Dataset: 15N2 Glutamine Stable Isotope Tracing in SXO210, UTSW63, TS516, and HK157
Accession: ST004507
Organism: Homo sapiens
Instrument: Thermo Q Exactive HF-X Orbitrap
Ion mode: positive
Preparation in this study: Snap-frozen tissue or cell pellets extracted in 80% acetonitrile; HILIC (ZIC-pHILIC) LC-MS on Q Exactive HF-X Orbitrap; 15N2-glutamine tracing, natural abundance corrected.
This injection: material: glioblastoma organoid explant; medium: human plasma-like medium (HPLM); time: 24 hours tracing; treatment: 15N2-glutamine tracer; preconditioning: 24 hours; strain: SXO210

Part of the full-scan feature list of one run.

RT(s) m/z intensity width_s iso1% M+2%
832 173.092 5.4e4 7 - -
832 141.065 5.0e4 25 - -
832 158.081 4.8e4 35 - -
832 236.072 4.6e4 39 - -
832 556.854 3.2e4 10 - -
833 367.910 7.5e4 45 - -
833 300.201 5.5e4 13 - -
833 386.155 5.2e4 6 - -
833 355.010 5.1e4 46 - -
833 230.174 5.0e4 21 - -
833 235.912 4.9e4 10 - -
833 194.997 3.9e4 38 - -
834 250.050 6.9e5 101 - -
834 212.098 3.3e5 21 - -
834 195.122 8.9e4 7 - -
834 317.933 7.2e4 46 - -
834 170.117 7.0e4 17 - -
834 110.060 6.3e4 53 - -
834 91.094 3.6e4 12 - -
834 470.850 3.3e4 9 - -
834 121.028 3.1e4 13 - -
835 119.089 3.5e5 114 - -
835 310.199 1.3e5 69 - -
835 212.038 1.3e5 38 - -
835 113.090 1.3e5 9 - -
835 172.132 1.3e5 89 - -
835 308.090 1.2e5 46 - -
835 311.944 8.1e4 29 - -
835 197.016 8.0e4 10 - -
835 228.231 5.8e4 67 - -
835 123.078 5.5e4 9 - -
835 461.899 4.2e4 12 - -
835 98.071 4.0e4 31 - -
835 224.112 3.9e4 21 - -
835 158.117 3.9e4 17 - -
835 150.078 3.9e4 21 - -
835 148.060 3.6e4 23 - -
836 452.878 1.6e5 101 - -
836 458.346 1.2e5 43 - -
836 246.205 1.0e5 27 - -
